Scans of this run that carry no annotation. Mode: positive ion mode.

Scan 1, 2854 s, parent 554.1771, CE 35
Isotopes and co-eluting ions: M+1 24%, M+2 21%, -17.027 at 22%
Intense (> 50 %): 370.9702. Moderate (10–50 %): 518.8137; 535.7414; 536.5047. Faint (≤ 10 %): 491.3367; 492.5403; 506.9157; 508.1893; 534.6041.

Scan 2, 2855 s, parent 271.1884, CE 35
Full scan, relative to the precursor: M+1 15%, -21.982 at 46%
Intense (> 50 %): 253.1897. Moderate (10–50 %): 213.1713; 215.1526; 225.0125; 229.2178. Faint (≤ 10 %): 141.0319; 146.9878; 173.1864; 175.1013; 185.0933; 197.1483; 211.1083; 235.0513; 241.2285; 269.1508.

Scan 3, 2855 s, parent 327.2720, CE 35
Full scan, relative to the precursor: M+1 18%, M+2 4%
Intense (> 50 %): 309.2861. Moderate (10–50 %): 249.2607. Faint (≤ 10 %): 129.0432; 155.1690; 213.2257; 227.2045; 281.1657; 285.8380; 291.2087.

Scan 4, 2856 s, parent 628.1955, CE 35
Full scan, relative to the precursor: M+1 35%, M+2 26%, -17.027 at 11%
Intense (> 50 %): 355.0835; 371.1313; 592.7115. Moderate (10–50 %): 191.0267; 207.1525; 223.0138; 297.1679; 323.3027; 367.3027; 374.3151; 375.1690; 415.4577; 428.9164; 444.8672; 469.4042; 565.2831; 591.5112; 609.7859; 610.4922; 611.2009. Faint (≤ 10 %): 397.4719; 457.2338; 498.3474; 547.4623; 564.2935; 582.0686; 582.6790; 597.1482.

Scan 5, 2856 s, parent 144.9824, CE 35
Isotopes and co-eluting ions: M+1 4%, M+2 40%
Intense (> 50 %): 103.9292.

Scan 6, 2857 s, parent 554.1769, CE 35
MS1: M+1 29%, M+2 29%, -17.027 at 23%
Intense (> 50 %): 370.9526. Moderate (10–50 %): 518.6863; 535.3677; 536.3740. Faint (≤ 10 %): 509.3383; 534.4454.

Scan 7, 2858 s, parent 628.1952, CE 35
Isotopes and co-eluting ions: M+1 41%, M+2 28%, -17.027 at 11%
Intense (> 50 %): 355.1529; 370.8047; 444.9449; 592.5928; 610.0043. Moderate (10–50 %): 207.0414; 223.0819; 224.9529; 297.3716; 353.2763; 375.3589; 428.9722; 476.1199; 489.2963; 547.3162; 564.4335; 565.4041; 582.9671; 608.8918; 611.1776. Faint (≤ 10 %): 334.7960; 389.1813; 393.3111; 414.9638; 423.2680; 425.1439; 505.5065; 560.3854.

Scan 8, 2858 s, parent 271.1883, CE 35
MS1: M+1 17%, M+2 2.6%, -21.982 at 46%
Intense (> 50 %): 253.0993. Moderate (10–50 %): 211.1773. Faint (≤ 10 %): 106.9825; 122.9584; 125.1546; 145.1410; 155.0751; 170.9955; 183.2005; 215.1729; 225.1429; 229.1631; 229.9364; 235.0578; 236.8082; 240.0429; 243.2026.

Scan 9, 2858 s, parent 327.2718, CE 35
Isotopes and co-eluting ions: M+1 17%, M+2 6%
Intense (> 50 %): 309.2790. Moderate (10–50 %): 249.2631. Faint (≤ 10 %): 143.0397; 169.0453; 227.1490; 251.0984; 281.2042; 285.7728.

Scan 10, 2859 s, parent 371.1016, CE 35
Intense (> 50 %): 355.0686. Faint (≤ 10 %): 353.2647.

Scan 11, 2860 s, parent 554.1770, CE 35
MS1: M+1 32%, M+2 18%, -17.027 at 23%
Intense (> 50 %): 371.0716. Moderate (10–50 %): 519.0132; 535.3715; 536.2472. Faint (≤ 10 %): 355.1779; 490.9308; 507.2026; 534.4717; 537.0298.

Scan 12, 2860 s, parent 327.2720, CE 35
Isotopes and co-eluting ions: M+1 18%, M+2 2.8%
Intense (> 50 %): 309.2224. Moderate (10–50 %): 249.2960. Faint (≤ 10 %): 143.1422; 199.0886; 213.1701; 227.1828; 250.9267; 281.0293; 291.2380.

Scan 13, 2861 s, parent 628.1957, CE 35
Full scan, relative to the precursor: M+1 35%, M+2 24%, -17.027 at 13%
Intense (> 50 %): 371.0352. Moderate (10–50 %): 207.1859; 223.0611; 355.1937; 375.3966; 415.6733; 444.9580; 547.5290; 564.2745; 565.2886; 591.8981; 592.6572; 608.8281; 609.8045. Faint (≤ 10 %): 281.2369; 337.4046; 350.8894; 428.6923; 480.4529; 497.3262; 515.0318; 520.3347; 561.1891; 568.5500; 579.1452; 582.3727; 583.3192; 610.7215.

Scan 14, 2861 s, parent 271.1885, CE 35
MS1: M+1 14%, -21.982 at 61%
Intense (> 50 %): 253.1602. Moderate (10–50 %): 229.2616. Faint (≤ 10 %): 123.1241; 130.9162; 173.1565; 177.1231; 183.1673; 201.1825; 211.2442; 215.1159; 225.2150; 227.2690; 234.9848; 243.2535.

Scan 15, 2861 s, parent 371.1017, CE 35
Intense (> 50 %): 355.0896. Faint (≤ 10 %): 353.2341.

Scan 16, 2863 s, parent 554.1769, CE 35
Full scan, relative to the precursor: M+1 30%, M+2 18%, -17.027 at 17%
Intense (> 50 %): 370.9565. Moderate (10–50 %): 535.2714; 536.2105. Faint (≤ 10 %): 491.3596; 509.2235; 518.2134; 518.9284; 534.3430; 537.2962.

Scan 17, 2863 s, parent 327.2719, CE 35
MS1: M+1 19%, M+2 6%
Intense (> 50 %): 309.2144. Moderate (10–50 %): 249.2551. Faint (≤ 10 %): 129.0708; 155.0374; 213.1148; 227.1145; 281.2199; 291.1935.

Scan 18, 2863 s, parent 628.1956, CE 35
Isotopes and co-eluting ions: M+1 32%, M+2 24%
Intense (> 50 %): 371.1057; 592.6234. Moderate (10–50 %): 223.1746; 355.0314; 444.6864; 445.3320; 567.7379; 582.1153; 583.3492; 609.4323; 610.4981. Faint (≤ 10 %): 190.9739; 207.0921; 267.2095; 321.2524; 377.3913; 388.6872; 415.1286; 453.4446; 487.1381; 533.3042; 539.3459; 543.6124; 564.4935; 565.3832; 584.5397; 586.8104; 611.2348.

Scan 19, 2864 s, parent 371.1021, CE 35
Intense (> 50 %): 355.1657. Faint (≤ 10 %): 352.3464.

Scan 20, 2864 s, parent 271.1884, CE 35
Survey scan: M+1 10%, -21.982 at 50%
Intense (> 50 %): 253.1445. Moderate (10–50 %): 235.1821. Faint (≤ 10 %): 125.1507; 149.1925; 155.1636; 167.0202; 197.1609; 213.1674; 215.2530; 229.9538; 253.8978; 255.0717; 262.0255; 269.2104.

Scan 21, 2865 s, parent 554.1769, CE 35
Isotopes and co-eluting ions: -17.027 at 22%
Intense (> 50 %): 371.0739. Moderate (10–50 %): 370.4525; 518.8438; 536.0974. Faint (≤ 10 %): 534.5076; 535.2903; 536.9690.

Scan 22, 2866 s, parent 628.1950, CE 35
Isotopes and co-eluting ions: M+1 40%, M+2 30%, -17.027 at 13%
Intense (> 50 %): 370.9314; 592.6867. Moderate (10–50 %): 223.0624; 224.7496; 354.9887; 393.3173; 445.0758; 495.8765; 581.5770; 593.5620; 610.4377; 611.1652. Faint (≤ 10 %): 190.8274; 207.2301; 251.2286; 265.2556; 296.7828; 319.2536; 365.1328; 372.7574; 375.3179; 389.1639; 415.1418; 557.0952; 569.6447; 596.3961; 597.3995; 609.5439.

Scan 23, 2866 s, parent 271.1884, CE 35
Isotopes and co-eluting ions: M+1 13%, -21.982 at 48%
Intense (> 50 %): 253.1962. Moderate (10–50 %): 229.1616; 235.1698. Faint (≤ 10 %): 115.1151; 137.0003; 147.1807; 161.2092; 165.1934; 175.1928; 183.1175; 188.9928; 193.1647; 203.0354; 211.2199; 215.2330; 243.0954; 250.7385; 255.9948; 257.3087.

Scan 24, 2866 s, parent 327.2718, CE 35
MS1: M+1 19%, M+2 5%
Intense (> 50 %): 309.1743. Faint (≤ 10 %): 129.0298; 155.1370; 213.2106; 249.2472; 251.0661; 281.2178; 291.1707.

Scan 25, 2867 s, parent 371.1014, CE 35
Intense (> 50 %): 355.0669.

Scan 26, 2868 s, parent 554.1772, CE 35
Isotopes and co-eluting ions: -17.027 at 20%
Intense (> 50 %): 370.9821. Moderate (10–50 %): 518.8235; 535.4363; 536.3898. Faint (≤ 10 %): 491.2947; 495.3395; 508.1974; 509.1050; 534.7068; 537.2696.

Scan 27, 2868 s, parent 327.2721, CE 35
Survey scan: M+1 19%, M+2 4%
Intense (> 50 %): 309.1915. Faint (≤ 10 %): 213.2198; 227.1963; 250.9964; 281.0316; 291.1575.

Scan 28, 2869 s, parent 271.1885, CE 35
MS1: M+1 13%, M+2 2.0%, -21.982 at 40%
Intense (> 50 %): 253.0945. Moderate (10–50 %): 211.0232; 224.9409; 229.2081; 235.2648; 243.1672; 250.3144. Faint (≤ 10 %): 147.0754; 165.0657; 171.1882; 173.1900; 187.1199; 193.0899; 196.8847; 199.2471; 200.8629; 202.1876; 213.1485; 214.9493; 230.0280; 254.1965; 255.0104; 269.0752.

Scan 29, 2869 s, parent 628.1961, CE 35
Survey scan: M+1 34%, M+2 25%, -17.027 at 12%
Intense (> 50 %): 371.0814. Moderate (10–50 %): 207.1357; 223.0930; 355.0965; 393.2276; 444.9846; 583.6706; 592.5958; 609.6364; 610.3659. Faint (≤ 10 %): 267.2483; 281.2916; 284.7788; 294.2761; 375.1805; 415.1650; 429.2698; 522.3499; 533.3595; 536.2374; 552.9735; 569.2654; 582.5378; 584.9894; 591.7598; 608.2197; 608.8793; 611.5620.

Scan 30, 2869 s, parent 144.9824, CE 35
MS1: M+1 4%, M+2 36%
Intense (> 50 %): 104.0227.

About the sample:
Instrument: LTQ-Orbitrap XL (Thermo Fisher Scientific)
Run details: a blank or control run
Project: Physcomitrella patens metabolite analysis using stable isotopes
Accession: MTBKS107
